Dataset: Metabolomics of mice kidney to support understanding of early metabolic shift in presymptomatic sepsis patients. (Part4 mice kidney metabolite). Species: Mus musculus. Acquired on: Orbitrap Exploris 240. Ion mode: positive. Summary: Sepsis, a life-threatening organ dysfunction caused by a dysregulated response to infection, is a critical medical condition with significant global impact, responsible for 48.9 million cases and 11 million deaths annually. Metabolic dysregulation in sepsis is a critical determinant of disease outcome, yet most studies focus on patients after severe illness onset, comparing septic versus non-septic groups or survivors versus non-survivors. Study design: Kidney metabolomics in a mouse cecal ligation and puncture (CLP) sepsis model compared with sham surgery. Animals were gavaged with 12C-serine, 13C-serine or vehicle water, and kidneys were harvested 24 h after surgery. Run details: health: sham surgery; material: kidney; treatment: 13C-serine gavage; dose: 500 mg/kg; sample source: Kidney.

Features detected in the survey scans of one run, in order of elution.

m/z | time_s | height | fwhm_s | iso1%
248.090 | 58 | 2.0e5 | 4 | -
84.960 | 59 | 7.6e5 | 3 | 6
278.207 | 59 | 2.6e5 | 4 | 13
86.993 | 61 | 1.4e6 | 4 | 11
101.008 | 61 | 1.2e6 | 3 | 11
216.951 | 61 | 1.1e6 | 3 | 11
105.003 | 61 | 9.4e5 | 4 | 12
130.965 | 61 | 9.1e5 | 3 | -
132.998 | 61 | 8.4e5 | 4 | 3
218.984 | 61 | 8.3e5 | 3 | 23
234.961 | 61 | 6.7e5 | 3 | 12
148.976 | 61 | 5.6e5 | 4 | -
116.986 | 61 | 4.2e5 | 3 | -
114.988 | 61 | 3.6e5 | 3 | 13
248.901 | 61 | 3.5e5 | 4 | -
68.982 | 61 | 3.4e5 | 3 | 11
232.999 | 61 | 3.1e5 | 3 | 27
151.009 | 61 | 2.4e5 | 4 | 14
232.923 | 61 | 2.3e5 | 4 | 18
147.014 | 61 | 2.3e5 | 3 | -
86.009 | 61 | 2.2e5 | 4 | -
214.918 | 61 | 1.9e5 | 2 | -
249.949 | 61 | 1.9e5 | 4 | 17
200.973 | 61 | 1.7e5 | 2 | -
137.029 | 61 | 1.5e5 | 4 | -
133.035 | 61 | 1.4e5 | 3 | -
198.940 | 61 | 1.4e5 | 2 | -
218.186 | 61 | 1.4e5 | 3 | -
346.909 | 61 | 1.3e5 | 2 | -
230.890 | 61 | 1.3e5 | 4 | -
102.970 | 61 | 5.9e5 | 3 | -
89.107 | 61 | 3.1e5 | 3 | -
73.969 | 61 | 2.3e5 | 3 | -
627.201 | 63 | 2.2e5 | 3 | -
133.097 | 64 | 6.9e5 | 3 | -
116.071 | 64 | 6.7e5 | 3 | -
155.079 | 64 | 3.4e5 | 3 | -
163.108 | 64 | 2.7e5 | 3 | -
115.087 | 64 | 2.3e5 | 3 | -
70.065 | 64 | 1.3e5 | 3 | -
298.187 | 64 | 8.1e5 | 3 | 14
84.081 | 64 | 4.0e5 | 5 | -
304.894 | 64 | 3.1e5 | 2 | -
236.907 | 64 | 2.1e5 | 3 | -
311.036 | 64 | 1.3e5 | 3 | -
206.886 | 65 | 1.1e6 | 3 | -
158.922 | 65 | 1.1e6 | 3 | -
358.999 | 65 | 9.2e5 | 4 | -
185.069 | 65 | 8.7e5 | 3 | -
198.876 | 65 | 8.4e5 | 2 | -
300.863 | 65 | 6.9e5 | 2 | -
278.881 | 65 | 6.0e5 | 3 | -
316.837 | 65 | 5.2e5 | 2 | -
182.902 | 65 | 4.4e5 | 2 | -
262.907 | 65 | 4.0e5 | 3 | -
214.850 | 65 | 4.0e5 | 2 | -
320.868 | 65 | 3.9e5 | 3 | -
294.855 | 65 | 3.2e5 | 3 | -
209.049 | 65 | 3.1e5 | 3 | -
506.783 | 65 | 2.6e5 | 3 | -
156.042 | 65 | 2.3e5 | 3 | -
336.842 | 65 | 2.2e5 | 3 | -
268.855 | 65 | 1.3e5 | 3 | -
174.896 | 66 | 8.7e5 | 3 | -
84.911 | 66 | 4.0e5 | 3 | -
86.909 | 66 | 1.4e5 | 3 | -
176.894 | 66 | 1.3e5 | 3 | -
96.922 | 66 | 1.4e6 | 3 | -
114.893 | 66 | 1.1e6 | 2 | -
263.013 | 66 | 4.6e5 | 3 | -
278.987 | 66 | 3.1e5 | 3 | -
177.123 | 66 | 1.5e5 | 3 | -
284.994 | 66 | 1.4e5 | 4 | -
285.121 | 67 | 8.6e5 | 3 | -
201.934 | 67 | 7.1e5 | 2 | -
326.108 | 67 | 6.3e5 | 3 | -
217.032 | 67 | 5.7e5 | 3 | -
161.128 | 67 | 4.9e5 | 3 | -
98.984 | 67 | 2.7e5 | 5 | -
195.003 | 67 | 2.3e5 | 3 | -
78.046 | 67 | 2.1e5 | 2 | -
434.095 | 67 | 2.0e5 | 2 | -
233.006 | 67 | 1.6e5 | 3 | -
129.102 | 67 | 1.4e5 | 5 | -
169.986 | 68 | 1.5e6 | 3 | -
185.960 | 68 | 1.4e6 | 3 | -
163.978 | 68 | 1.2e6 | 3 | -
88.039 | 68 | 1.2e6 | 3 | -
116.034 | 68 | 5.6e5 | 3 | -
178.059 | 68 | 5.6e5 | 2 | -
173.021 | 68 | 4.1e5 | 3 | -
155.043 | 68 | 2.8e5 | 3 | -
256.129 | 68 | 2.5e5 | 4 | -
213.098 | 68 | 2.4e5 | 3 | -
295.001 | 68 | 2.3e5 | 2 | -
420.015 | 68 | 2.3e5 | 2 | -
435.989 | 68 | 2.3e5 | 2 | -
265.140 | 68 | 2.1e5 | 3 | -
181.071 | 68 | 1.8e5 | 3 | -
310.975 | 68 | 1.6e5 | 2 | -
108.011 | 68 | 1.1e6 | 3 | -
398.033 | 68 | 6.8e5 | 3 | -
310.113 | 68 | 5.2e5 | 4 | 12
196.968 | 68 | 5.0e5 | 4 | -
157.074 | 68 | 4.3e5 | 3 | -
523.048 | 68 | 4.1e5 | 2 | -
376.051 | 68 | 3.8e5 | 2 | -
95.060 | 68 | 3.7e5 | 3 | -
74.024 | 68 | 3.7e5 | 3 | -
273.019 | 68 | 3.4e5 | 3 | -
87.055 | 68 | 2.8e5 | 3 | -
127.021 | 68 | 2.7e5 | 3 | -
212.077 | 68 | 2.6e5 | 4 | -
253.032 | 68 | 2.2e5 | 2 | -
773.077 | 68 | 2.1e5 | 2 | -
414.008 | 68 | 2.1e5 | 2 | -
262.140 | 68 | 2.0e5 | 4 | -
304.956 | 68 | 2.0e5 | 2 | -
83.060 | 68 | 1.8e5 | 5 | -
626.080 | 68 | 1.7e5 | 2 | -
429.971 | 68 | 1.4e5 | 3 | -
373.068 | 69 | 3.8e5 | 2 | -
282.155 | 69 | 2.7e5 | 3 | -
238.119 | 69 | 1.6e5 | 4 | -
193.082 | 69 | 1.5e5 | 3 | -
218.150 | 70 | 8.9e5 | 6 | 11
175.144 | 70 | 6.6e5 | 3 | -
290.100 | 70 | 2.6e5 | 3 | -
216.063 | 70 | 1.8e5 | 3 | -
249.144 | 70 | 1.6e5 | 3 | -
279.155 | 70 | 1.0e6 | 3 | 10
243.109 | 70 | 6.9e5 | 3 | 10
219.134 | 70 | 4.9e5 | 3 | -
189.980 | 70 | 4.8e5 | 3 | -
248.161 | 70 | 4.2e5 | 3 | -
148.097 | 70 | 1.6e5 | 3 | -
262.151 | 71 | 6.4e5 | 3 | -
276.155 | 71 | 3.8e5 | 3 | -
179.055 | 71 | 2.0e5 | 3 | -
257.124 | 71 | 1.9e5 | 4 | -
309.129 | 71 | 1.5e5 | 3 | -
115.039 | 71 | 1.4e5 | 3 | -
308.098 | 71 | 1.4e5 | 2 | -
221.077 | 71 | 1.3e5 | 5 | -
227.114 | 72 | 1.4e6 | 3 | 10
177.087 | 72 | 4.7e5 | 3 | -
132.065 | 72 | 2.5e5 | 3 | -
116.070 | 72 | 8.8e5 | 2 | -
176.116 | 72 | 7.7e5 | 3 | -
275.173 | 72 | 6.5e5 | 2 | -
119.118 | 72 | 2.9e5 | 3 | -
313.310 | 72 | 1.6e5 | 75 | -
219.990 | 72 | 1.5e5 | 3 | -
296.066 | 72 | 1.4e5 | 3 | -
314.171 | 72 | 1.4e5 | 3 | -
118.943 | 72 | 1.4e5 | 7 | -
112.087 | 72 | 1.4e5 | 4 | -
247.058 | 72 | 1.3e5 | 3 | -
76.076 | 73 | 9.8e5 | 3 | -
158.092 | 73 | 8.1e5 | 3 | -
204.098 | 73 | 2.1e5 | 3 | -
208.118 | 73 | 1.7e5 | 4 | -
164.109 | 73 | 8.8e5 | 3 | -
154.134 | 73 | 6.6e5 | 3 | -
180.087 | 73 | 6.5e5 | 4 | -
247.985 | 73 | 6.1e5 | 3 | -
134.117 | 73 | 5.0e5 | 4 | -
153.092 | 73 | 4.6e5 | 3 | -
210.134 | 73 | 3.6e5 | 3 | -
140.143 | 73 | 3.0e5 | 3 | -
282.118 | 73 | 2.3e5 | 3 | -
236.113 | 73 | 2.1e5 | 5 | -
145.050 | 73 | 2.0e5 | 7 | -
239.150 | 73 | 1.8e5 | 7 | -
224.113 | 73 | 1.8e5 | 3 | -
163.060 | 73 | 1.3e5 | 3 | -
206.102 | 73 | 1.2e5 | 4 | -
264.108 | 74 | 1.4e6 | 3 | -
183.086 | 74 | 8.1e5 | 3 | -
160.097 | 74 | 4.8e5 | 2 | -
104.070 | 74 | 4.4e5 | 3 | -
194.102 | 74 | 3.3e5 | 5 | -
129.055 | 74 | 2.8e5 | 3 | -
207.097 | 74 | 2.3e5 | 7 | -
118.086 | 75 | 1.2e6 | 2 | -
335.193 | 75 | 6.9e5 | 2 | -
262.151 | 75 | 5.4e5 | 3 | -
160.964 | 75 | 3.7e5 | 3 | -
221.042 | 75 | 2.8e5 | 3 | -
141.999 | 75 | 1.3e6 | 3 | -
243.183 | 75 | 1.0e6 | 2 | -
123.988 | 75 | 4.3e5 | 3 | -
90.091 | 75 | 3.1e5 | 4 | -
99.044 | 76 | 2.0e5 | 4 | -
257.147 | 77 | 5.0e5 | 3 | -
240.054 | 77 | 3.8e5 | 3 | -
222.183 | 77 | 3.1e5 | 3 | -
258.064 | 77 | 2.6e5 | 3 | -
119.959 | 77 | 1.5e5 | 23 | -
72.937 | 77 | 1.4e5 | 7 | -
140.068 | 78 | 2.7e5 | 2 | -
119.083 | 78 | 2.4e5 | 5 | -
156.042 | 78 | 1.4e5 | 4 | -
237.181 | 79 | 5.5e5 | 3 | -
241.129 | 79 | 3.0e5 | 3 | -
194.102 | 79 | 1.2e6 | 3 | -
190.107 | 79 | 1.1e6 | 5 | 16
166.053 | 79 | 9.6e5 | 3 | -
315.168 | 79 | 8.1e5 | 3 | -
176.092 | 79 | 7.4e5 | 3 | -
259.086 | 79 | 7.2e5 | 3 | -
260.053 | 79 | 5.7e5 | 2 | -
250.985 | 79 | 5.0e5 | 3 | -
132.065 | 79 | 3.7e5 | 3 | -
73.028 | 79 | 2.6e5 | 3 | -
101.035 | 79 | 2.6e5 | 3 | -
164.128 | 79 | 2.1e5 | 3 | -
76.039 | 79 | 1.8e5 | 3 | -
146.081 | 79 | 1.8e5 | 3 | -
159.076 | 79 | 1.7e5 | 4 | -
258.110 | 79 | 1.7e5 | 3 | -
158.081 | 79 | 1.6e5 | 3 | -
150.076 | 80 | 1.4e6 | 4 | -
204.087 | 80 | 1.0e6 | 3 | -
133.050 | 80 | 8.2e5 | 3 | -
177.087 | 80 | 7.4e5 | 2 | -
426.985 | 80 | 7.2e5 | 3 | -
86.096 | 80 | 6.6e5 | 3 | -
139.015 | 80 | 6.3e5 | 3 | -
286.961 | 80 | 6.1e5 | 3 | -
147.076 | 80 | 6.0e5 | 2 | -
186.076 | 80 | 4.8e5 | 3 | -
199.086 | 80 | 4.7e5 | 3 | -
114.003 | 80 | 3.7e5 | 3 | -
220.071 | 80 | 3.2e5 | 3 | -
115.039 | 80 | 2.6e5 | 3 | -
391.009 | 80 | 2.3e5 | 3 | -
285.954 | 80 | 2.3e5 | 3 | -
169.026 | 80 | 2.3e5 | 3 | -
236.045 | 80 | 2.1e5 | 3 | -
290.100 | 81 | 9.6e5 | 3 | -
258.967 | 81 | 1.9e5 | 3 | -
69.033 | 82 | 1.1e6 | 3 | -
170.092 | 82 | 1.0e6 | 3 | -
303.178 | 82 | 5.8e5 | 3 | -
144.102 | 82 | 3.2e5 | 4 | -
276.167 | 82 | 3.0e5 | 3 | -
291.130 | 83 | 7.6e5 | 3 | -
192.980 | 83 | 3.2e5 | 3 | -
117.959 | 83 | 1.4e6 | 6 | -
341.331 | 83 | 1.3e6 | 3 | -
69.137 | 83 | 1.1e6 | 3 | -
172.166 | 83 | 8.8e5 | 3 | -
203.086 | 83 | 7.4e5 | 5 | -
111.148 | 83 | 6.8e5 | 3 | -
288.248 | 83 | 6.4e5 | 3 | -
191.102 | 83 | 3.1e5 | 3 | -
173.092 | 83 | 1.7e5 | 4 | -
115.963 | 83 | 1.7e5 | 5 | -
134.961 | 83 | 1.6e5 | 17 | -
85.028 | 84 | 1.4e6 | 4 | -
279.191 | 84 | 7.6e5 | 3 | -
73.969 | 84 | 4.9e5 | 18 | -
113.060 | 84 | 1.8e5 | 61 | -
248.124 | 85 | 2.2e5 | 3 | -
89.964 | 85 | 5.8e5 | 23 | -
69.045 | 85 | 5.7e5 | 5 | -
247.042 | 85 | 3.6e5 | 4 | -
235.092 | 86 | 3.4e5 | 4 | -
121.105 | 86 | 2.0e5 | 9 | -
304.162 | 87 | 8.2e5 | 3 | 11
114.091 | 87 | 5.9e5 | 4 | -
233.149 | 87 | 2.0e5 | 3 | -
72.081 | 88 | 1.1e6 | 3 | -
204.087 | 88 | 9.4e5 | 6 | -
222.097 | 88 | 6.6e5 | 4 | -
161.092 | 88 | 6.4e5 | 3 | -
186.076 | 88 | 5.3e5 | 6 | -
260.053 | 88 | 3.1e5 | 4 | -
144.065 | 88 | 2.2e5 | 6 | -
205.082 | 88 | 2.1e5 | 3 | -
221.113 | 88 | 1.7e5 | 3 | -
168.066 | 88 | 1.3e5 | 5 | -
337.161 | 88 | 1.4e6 | 3 | 14
215.995 | 88 | 9.9e5 | 3 | -
285.053 | 88 | 7.9e5 | 3 | -
138.052 | 88 | 5.9e5 | 2 | -
231.134 | 88 | 4.1e5 | 3 | -
132.102 | 88 | 3.7e5 | 5 | -
162.076 | 88 | 2.7e5 | 3 | -
118.943 | 88 | 1.9e5 | 19 | -
137.071 | 89 | 1.2e6 | 3 | 8
244.079 | 89 | 9.4e5 | 5 | 10
71.068 | 89 | 7.4e5 | 2 | -
120.066 | 90 | 4.6e5 | 3 | -
150.076 | 90 | 8.3e5 | 3 | -
132.066 | 90 | 3.0e5 | 3 | -
250.985 | 90 | 2.3e5 | 3 | -
114.066 | 90 | 1.6e5 | 12 | -
115.039 | 90 | 1.3e5 | 4 | -
117.959 | 91 | 1.4e6 | 7 | -
176.128 | 91 | 8.5e5 | 3 | -
294.118 | 91 | 1.7e5 | 4 | -
273.119 | 92 | 2.7e5 | 3 | -
192.123 | 92 | 2.8e5 | 3 | -
227.126 | 92 | 1.8e5 | 4 | -
289.151 | 92 | 1.4e5 | 3 | -
133.074 | 93 | 1.4e6 | 3 | 3
219.098 | 93 | 1.4e6 | 2 | -
246.181 | 93 | 1.1e6 | 2 | -
191.103 | 93 | 5.7e5 | 2 | -
134.027 | 93 | 5.3e5 | 2 | -
147.076 | 93 | 5.2e5 | 3 | -
162.956 | 93 | 5.0e5 | 3 | -
130.086 | 93 | 4.9e5 | 3 | -
204.123 | 93 | 4.8e5 | 3 | -
186.112 | 93 | 4.3e5 | 3 | -
347.229 | 93 | 3.4e5 | 2 | -
188.128 | 93 | 2.9e5 | 3 | -
249.156 | 93 | 2.7e5 | 4 | -
143.082 | 93 | 2.7e5 | 4 | -
220.118 | 93 | 2.6e5 | 3 | -
232.002 | 93 | 2.5e5 | 3 | -
218.150 | 93 | 2.5e5 | 2 | -
259.140 | 93 | 2.5e5 | 2 | -
296.134 | 93 | 2.5e5 | 5 | -
102.055 | 93 | 2.3e5 | 3 | -
252.144 | 93 | 2.3e5 | 4 | -
448.135 | 93 | 2.0e5 | 2 | -
116.107 | 93 | 2.0e5 | 3 | -
203.103 | 93 | 1.8e5 | 2 | -
214.118 | 93 | 1.8e5 | 2 | -
88.022 | 93 | 1.8e5 | 3 | -
218.113 | 93 | 1.8e5 | 3 | -
154.059 | 93 | 1.8e5 | 4 | -
163.940 | 93 | 1.7e5 | 3 | -
172.097 | 93 | 1.6e5 | 3 | -
308.134 | 93 | 1.4e5 | 2 | -
72.961 | 93 | 1.3e5 | 3 | -
201.087 | 94 | 6.1e5 | 3 | -
249.108 | 94 | 3.5e5 | 3 | -
80.049 | 94 | 3.5e5 | 14 | -
148.060 | 94 | 3.4e5 | 3 | -
172.992 | 94 | 1.7e5 | 26 | -
119.959 | 94 | 1.3e5 | 50 | -
116.071 | 94 | 1.4e6 | 3 | -
255.145 | 95 | 8.4e5 | 3 | 13
74.096 | 95 | 2.7e5 | 8 | -
244.129 | 95 | 2.2e5 | 3 | -
210.061 | 95 | 1.8e5 | 4 | -
152.071 | 96 | 9.4e5 | 3 | 9
225.123 | 96 | 1.4e5 | 3 | -
117.959 | 96 | 1.2e6 | 6 | -
116.071 | 96 | 1.2e6 | 7 | -
102.091 | 96 | 6.4e5 | 3 | 9
361.165 | 96 | 3.6e5 | 3 | -
223.116 | 96 | 1.3e5 | 14 | -
521.106 | 97 | 3.0e5 | 3 | -
247.140 | 97 | 2.7e5 | 4 | -
260.124 | 97 | 2.6e5 | 4 | -
277.103 | 97 | 2.3e5 | 4 | -
252.078 | 97 | 2.2e5 | 3 | -
259.093 | 97 | 2.0e5 | 4 | -
292.018 | 97 | 1.8e5 | 4 | -
523.104 | 97 | 1.5e5 | 3 | -
365.105 | 97 | 1.4e5 | 4 | -
246.091 | 98 | 1.3e5 | 4 | -
161.092 | 99 | 1.3e6 | 4 | 6
144.065 | 99 | 1.1e6 | 4 | 6
116.107 | 99 | 2.7e5 | 4 | -
175.108 | 99 | 2.4e5 | 4 | -
236.113 | 100 | 5.7e5 | 8 | 11
217.118 | 100 | 3.3e5 | 3 | 9
148.133 | 100 | 1.4e5 | 4 | -
187.058 | 100 | 1.3e5 | 4 | -
246.108 | 101 | 2.0e5 | 4 | -
217.068 | 101 | 1.9e5 | 3 | -
303.166 | 102 | 3.2e5 | 4 | -
188.115 | 102 | 1.7e5 | 3 | 22
190.107 | 103 | 2.1e5 | 4 | -
189.123 | 104 | 4.4e5 | 4 | 7
248.113 | 104 | 3.4e5 | 4 | 10
141.066 | 104 | 3.1e5 | 4 | -
127.073 | 105 | 2.0e5 | 3 | -
204.147 | 105 | 2.0e5 | 4 | -
117.959 | 106 | 1.4e6 | 9 | -
281.107 | 106 | 3.9e5 | 3 | -
114.066 | 106 | 1.6e5 | 5 | -
302.067 | 106 | 1.3e5 | 3 | -
179.128 | 106 | 1.3e5 | 15 | 23
341.138 | 106 | 1.3e5 | 4 | -
187.108 | 107 | 9.7e5 | 4 | 11
176.139 | 107 | 8.0e5 | 3 | -
89.964 | 107 | 5.8e5 | 18 | -
117.066 | 107 | 3.1e5 | 3 | -
171.076 | 107 | 2.5e5 | 4 | -
232.129 | 107 | 4.6e5 | 4 | 11
173.092 | 107 | 1.8e5 | 4 | -
360.224 | 108 | 4.8e5 | 3 | 15
278.117 | 108 | 3.8e5 | 4 | -
